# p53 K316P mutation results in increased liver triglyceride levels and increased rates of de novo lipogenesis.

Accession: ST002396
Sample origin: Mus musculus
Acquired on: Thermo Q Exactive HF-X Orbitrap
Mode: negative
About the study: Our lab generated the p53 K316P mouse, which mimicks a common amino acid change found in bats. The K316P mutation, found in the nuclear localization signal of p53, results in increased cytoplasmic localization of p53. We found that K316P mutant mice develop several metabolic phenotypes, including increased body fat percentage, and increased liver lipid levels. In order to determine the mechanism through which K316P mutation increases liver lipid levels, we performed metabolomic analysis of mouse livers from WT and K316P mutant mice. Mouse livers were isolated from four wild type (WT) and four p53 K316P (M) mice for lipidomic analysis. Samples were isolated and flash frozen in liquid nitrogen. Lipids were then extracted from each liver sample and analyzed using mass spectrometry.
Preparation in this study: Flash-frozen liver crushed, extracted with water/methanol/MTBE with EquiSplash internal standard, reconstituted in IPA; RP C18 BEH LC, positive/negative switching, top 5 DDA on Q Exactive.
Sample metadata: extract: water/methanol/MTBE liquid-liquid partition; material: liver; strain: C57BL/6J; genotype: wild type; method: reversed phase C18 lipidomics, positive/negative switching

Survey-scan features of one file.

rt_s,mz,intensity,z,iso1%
370,318.982,1.1e5,-,-
370,276.991,8.5e4,-,-
371,523.264,2.1e5,-,-
371,845.075,1.2e5,-,-
371,347.013,1.1e5,-,-
371,452.998,1.1e5,-,-
371,282.981,1.0e5,-,-
371,268.985,9.2e4,-,-
371,419.013,7.2e4,-,-
372,893.042,1.8e5,-,-
372,601.280,1.8e5,-,-
374,533.292,8.7e5,1,35
374,550.283,7.2e5,1,38
374,953.600,2.8e5,-,-
374,862.588,2.7e5,-,-
374,468.303,2.2e5,-,-
374,669.460,1.9e5,-,-
374,338.988,1.0e5,-,-
374,392.997,9.3e4,-,-
374,290.987,8.2e4,-,-
374,353.004,8.1e4,-,-
374,401.004,7.9e4,-,-
375,418.995,1.4e5,-,-
375,505.011,1.3e5,-,-
376,863.525,3.3e5,-,-
376,1216.829,1.4e5,-,-
376,455.014,1.3e5,-,-
376,350.989,1.3e5,-,-
378,601.413,1.2e5,-,-
379,411.007,1.1e5,-,-
379,267.144,9.2e4,-,-
380,508.341,3.1e5,-,-
380,490.995,9.4e4,-,-
381,312.172,1.3e5,-,-
381,397.010,7.8e4,-,-
383,1665.955,2.4e5,-,-
383,629.039,1.4e5,-,-
384,639.533,1.5e5,-,-
384,324.991,1.0e5,-,-
384,467.014,9.1e4,-,-
384,499.021,9.0e4,-,-
384,361.010,8.9e4,-,-
385,1228.830,1.3e5,1,101
385,355.020,1.0e5,-,-
385,670.462,8.3e4,-,-
387,862.621,2.7e5,-,-
387,843.066,1.7e5,-,-
387,408.991,1.1e5,-,-
387,348.991,1.1e5,-,-
388,302.220,1.6e5,-,-
388,525.018,1.2e5,-,-
388,331.001,9.1e4,-,-
388,416.998,8.4e4,-,-
388,320.997,8.3e4,-,-
389,863.613,1.3e5,-,-
389,435.007,1.0e5,-,-
390,863.546,2.8e5,-,-
390,340.984,9.3e4,-,-
390,415.019,7.1e4,-,-
392,1216.828,1.2e5,-,-
392,469.029,1.2e5,-,-
393,467.320,3.2e5,-,-
393,218.768,3.0e5,-,-
393,498.042,1.2e5,-,-
393,302.031,1.1e5,-,-
393,439.001,9.3e4,-,-
393,296.997,8.3e4,-,-
394,218.761,1.7e5,-,-
394,339.007,1.1e5,-,-
394,394.995,9.7e4,-,-
394,363.007,9.7e4,-,-
394,454.037,9.6e4,-,-
394,355.000,8.5e4,-,-
395,479.320,9.4e5,1,44
395,475.019,1.2e5,-,-
395,382.995,1.2e5,-,-
395,248.996,7.6e4,-,-
395,466.994,7.4e4,-,-
395,487.020,7.1e4,-,-
396,804.508,2.6e5,1,60
396,653.465,2.2e5,-,-
396,368.998,1.1e5,-,-
396,432.992,1.1e5,-,-
396,316.984,9.6e4,-,-
396,425.004,7.7e4,-,-
398,864.543,1.3e5,-,-
398,497.005,1.1e5,-,-
398,305.002,1.0e5,-,-
398,428.997,8.8e4,-,-
399,485.005,1.1e5,-,-
399,454.995,1.0e5,-,-
399,430.995,7.0e4,-,-
401,915.601,2.8e5,-,-
401,365.004,9.9e4,-,-
401,395.013,9.2e4,-,-
402,1265.982,1.3e5,-,-
402,356.998,1.1e5,-,-
402,318.982,1.0e5,-,-
402,268.985,1.0e5,-,-
402,267.144,9.3e4,-,-
402,463.001,7.5e4,-,-
404,258.020,2.0e5,-,-
404,312.172,1.2e5,-,-
404,372.991,1.1e5,-,-
404,582.346,1.1e5,-,-
404,512.998,9.6e4,-,-
405,236.996,1.1e5,-,-
405,1185.833,1.1e5,-,-
405,845.074,1.1e5,-,-
405,278.987,1.1e5,-,-
406,435.007,1.1e5,-,-
406,471.026,7.4e4,-,-
406,519.027,7.2e4,-,-
406,389.004,6.4e4,-,-
407,580.340,1.4e6,1,31
407,1217.832,1.4e5,-,-
407,789.473,1.2e5,-,-
407,843.064,1.1e5,-,-
407,367.019,9.6e4,-,-
407,288.991,8.9e4,-,-
408,380.997,1.2e5,-,-
408,264.991,1.2e5,-,-
408,379.001,1.1e5,-,-
408,418.995,1.0e5,-,-
409,803.533,2.2e5,-,-
409,394.994,1.0e5,-,-
409,508.356,9.9e4,-,-
409,319.000,7.6e4,-,-
411,839.488,1.4e6,1,44
411,485.279,1.3e5,-,-
411,244.984,1.2e5,-,-
411,433.010,1.2e5,-,-
411,257.004,1.1e5,-,-
411,296.997,1.1e5,-,-
411,302.988,8.5e4,-,-
411,250.995,7.7e4,-,-
412,314.988,1.1e5,-,-
412,334.994,9.1e4,-,-
412,355.000,8.7e4,-,-
412,431.013,8.7e4,-,-
412,425.259,7.2e4,-,-
414,492.346,2.2e5,-,-
414,866.557,1.9e5,1,76
414,316.984,1.6e5,-,-
414,308.998,1.2e5,-,-
414,235.926,1.1e5,-,-
414,591.392,1.0e5,-,-
414,297.244,8.9e4,-,-
415,347.013,1.1e5,-,-
415,437.004,9.1e4,-,-
415,354.982,6.7e4,-,-
416,331.022,1.2e5,-,-
418,487.020,1.1e5,-,-
418,447.007,9.5e4,-,-
419,1216.829,1.5e5,-,-
419,204.989,1.3e5,-,-
419,360.990,1.2e5,-,-
419,449.004,8.8e4,-,-
420,493.336,5.5e5,1,40
420,346.177,2.7e5,-,-
420,373.011,1.3e5,-,-
420,378.981,7.2e4,-,-
421,863.532,3.2e5,-,-
421,883.475,1.2e5,-,-
423,494.362,4.0e5,-,-
423,326.988,8.3e4,-,-
424,282.981,1.3e5,-,-
424,387.026,7.8e4,-,-
425,818.556,2.5e5,-,-
425,254.986,1.7e5,-,-
427,356.997,1.4e5,-,-
427,459.026,1.3e5,-,-
427,465.018,1.0e5,-,-
427,327.006,8.2e4,-,-
428,302.206,2.7e5,-,-
428,750.536,2.6e5,1,64
428,778.504,1.8e5,-,-
428,404.997,1.2e5,-,-
429,358.995,1.6e5,-,-
429,405.017,1.2e5,-,-
429,336.991,1.0e5,-,-
431,1799.117,3.2e5,-,-
431,1365.975,2.6e5,-,-
431,966.430,1.7e5,-,-
431,1265.983,1.7e5,-,-
431,525.018,1.6e5,-,-
431,794.498,1.3e5,-,-
431,350.989,1.2e5,-,-
431,298.993,1.2e5,-,-
431,397.011,1.0e5,-,-
432,862.626,2.7e5,-,-
432,523.001,1.3e5,-,-
432,307.000,1.2e5,-,-
434,218.764,3.3e5,-,-
434,862.586,2.9e5,-,-
434,1033.416,2.1e5,-,-
434,432.992,1.8e5,-,-
434,473.004,1.5e5,-,-
434,1063.448,1.4e5,-,-
434,421.227,1.1e5,-,-
434,399.008,1.1e5,-,-
434,430.995,1.1e5,-,-
434,308.997,1.0e5,-,-
435,1001.479,7.1e5,1,50
435,965.426,7.0e5,-,-
435,923.462,6.2e5,1,53
435,964.421,6.0e5,-,-
435,950.480,5.0e5,1,46
435,955.399,4.3e5,-,-
435,1069.466,4.3e5,1,51
435,863.516,2.9e5,-,-
435,1753.992,2.4e5,-,-
435,1800.117,2.0e5,-,-
435,865.027,1.9e5,-,-
435,1137.452,1.7e5,-,-
435,505.011,1.7e5,-,-
435,991.450,1.7e5,-,-
435,995.460,1.6e5,-,-
435,391.001,1.4e5,-,-
435,503.014,1.4e5,-,-
435,368.998,1.4e5,-,-
435,1228.827,1.3e5,-,-
435,305.003,1.3e5,-,-
435,372.991,1.1e5,-,-
435,424.986,1.1e5,-,-
435,413.004,1.0e5,-,-
436,791.488,1.1e6,1,46
436,606.384,1.7e5,-,-
436,248.996,1.3e5,-,-
436,468.992,9.4e4,-,-
438,860.567,2.5e5,-,-
438,323.013,9.1e4,-,-
439,1185.832,1.2e5,-,-
439,779.628,1.2e5,-,-
439,382.995,1.1e5,-,-
440,441.253,2.3e5,-,-
440,673.394,2.1e5,-,-
440,670.472,1.7e5,-,-
440,395.013,1.4e5,-,-
440,267.144,1.4e5,-,-
440,425.258,1.2e5,-,-
440,373.011,1.1e5,-,-
442,283.265,4.3e5,-,-
442,409.138,2.5e5,-,-
442,433.011,1.4e5,-,-
442,489.017,1.4e5,-,-
442,427.001,9.3e4,-,-
442,272.997,8.2e4,-,-
443,624.426,4.4e5,1,43
443,766.623,2.5e5,-,-
443,435.024,1.5e5,-,-
443,469.030,1.4e5,-,-
443,1216.830,1.4e5,-,-
443,236.996,1.2e5,-,-
443,300.992,1.1e5,-,-
443,354.205,1.0e5,-,-
443,389.006,8.6e4,-,-
445,767.488,1.1e6,1,44
445,564.405,4.0e5,-,-
445,319.000,1.1e5,-,-
445,375.006,9.2e4,-,-
446,485.004,1.3e5,-,-
446,467.015,8.5e4,-,-
447,899.462,1.1e5,-,-
449,940.420,1.7e5,-,-
449,447.007,1.5e5,-,-
449,778.504,1.4e5,-,-
449,355.000,1.2e5,-,-
449,776.654,1.0e5,-,-
450,909.491,6.2e5,1,51
450,302.221,2.6e5,-,-
450,941.427,1.7e5,-,-
452,842.554,1.5e5,-,-
452,356.998,1.2e5,-,-
452,350.989,1.1e5,-,-
452,864.538,1.1e5,-,-
453,935.507,1.6e5,-,-
453,312.172,1.4e5,-,-
453,398.988,1.1e5,-,-
453,366.981,8.2e4,-,-
454,866.557,3.7e5,1,35
454,314.988,1.4e5,-,-
454,405.016,1.3e5,-,-
454,374.989,1.1e5,-,-
456,790.568,1.0e6,1,59
456,954.483,2.7e5,-,-
456,430.995,1.3e5,-,-
457,832.539,3.3e5,1,61
457,218.757,2.4e5,-,-
457,296.997,1.6e5,-,-
457,396.991,1.3e5,-,-
457,408.992,1.3e5,-,-
458,862.603,3.5e5,-,-
458,401.003,1.1e5,-,-
458,437.004,1.0e5,-,-
460,916.421,7.3e5,-,-
460,917.428,7.1e5,-,-
460,953.478,5.2e5,-,-
460,902.481,4.3e5,1,61
460,907.399,3.8e5,-,-
460,1657.993,3.5e5,1,104
460,1637.014,3.0e5,-,-
460,906.394,2.9e5,-,-
460,912.426,2.6e5,-,-
460,909.037,1.7e5,-,-
460,365.004,1.7e5,-,-
460,782.621,1.6e5,-,-
460,459.027,1.4e5,-,-
460,569.024,1.4e5,-,-
460,765.614,1.2e5,-,-
460,454.037,9.8e4,-,-
461,875.462,4.3e5,1,73
461,1021.466,3.5e5,-,-
461,579.392,2.4e5,-,-
461,776.653,2.3e5,-,-
461,809.639,2.0e5,-,-
461,779.630,1.9e5,-,-
461,752.609,1.8e5,-,-
461,216.989,1.4e5,-,-
461,377.004,1.3e5,-,-
461,409.312,1.1e5,-,-
463,313.048,2.0e5,-,-
463,302.987,1.1e5,-,-
463,307.000,1.0e5,-,-
464,879.505,6.5e5,1,63
464,793.645,2.5e5,-,-
464,314.988,1.6e5,-,-
464,332.998,1.1e5,-,-
466,766.623,2.5e5,-,-
466,391.001,1.3e5,-,-
466,791.628,1.2e5,-,-
466,415.001,1.2e5,-,-
466,347.013,8.3e4,-,-
467,542.292,1.5e5,-,-
467,427.020,1.3e5,-,-
467,248.996,1.2e5,-,-
467,476.998,9.2e4,-,-
469,778.505,4.9e5,-,-
469,529.012,1.3e5,-,-
469,498.042,1.2e5,-,-
469,373.010,9.9e4,-,-
469,283.001,8.1e4,-,-
470,602.447,1.3e6,1,29
470,782.478,6.8e5,1,47
470,867.562,1.7e5,-,-
470,865.028,1.7e5,-,-
470,367.019,1.4e5,-,-
470,327.006,1.1e5,-,-
470,469.030,1.1e5,-,-
470,451.001,1.0e5,-,-
471,743.488,5.9e5,1,33
471,560.436,4.2e5,1,56
471,842.557,3.1e5,-,-
471,863.517,2.9e5,-,-
471,862.585,2.1e5,-,-
471,264.991,1.3e5,-,-
473,856.508,6.7e5,1,26
473,847.535,3.1e5,-,-
473,935.506,3.0e5,1,65
473,302.206,2.7e5,-,-
473,1091.755,1.9e5,-,-
473,851.464,1.7e5,-,-
473,505.011,1.4e5,-,-
473,1185.834,1.4e5,-,-
473,845.073,1.1e5,-,-
473,326.989,1.0e5,-,-
473,532.214,9.1e4,-,-
474,861.491,4.9e5,-,-
474,452.037,2.0e5,-,-
474,442.995,1.1e5,-,-
474,351.007,1.1e5,-,-
474,257.004,1.1e5,-,-
474,463.001,1.0e5,-,-
474,395.014,7.9e4,-,-
476,896.547,7.6e5,1,43
476,836.526,1.7e5,-,-
476,267.144,1.1e5,-,-
477,1665.955,2.5e5,-,-
477,461.004,1.6e5,-,-
477,843.066,1.3e5,-,-
477,331.022,1.0e5,-,-
477,341.110,1.0e5,-,-
477,411.007,9.0e4,-,-
479,286.993,1.4e5,-,-
479,379.000,1.0e5,-,-
479,308.998,1.0e5,-,-
480,645.511,5.5e5,1,50
480,779.508,2.6e5,-,-
480,818.555,2.2e5,-,-
480,218.760,2.0e5,-,-
480,368.998,1.7e5,-,-
480,331.000,1.5e5,-,-
480,316.984,1.4e5,-,-
480,423.007,1.4e5,-,-
480,787.510,1.3e5,-,-
480,406.995,1.3e5,-,-
480,375.007,9.5e4,-,-
481,826.563,2.7e5,1,52
481,497.024,1.3e5,-,-
481,459.027,1.1e5,-,-
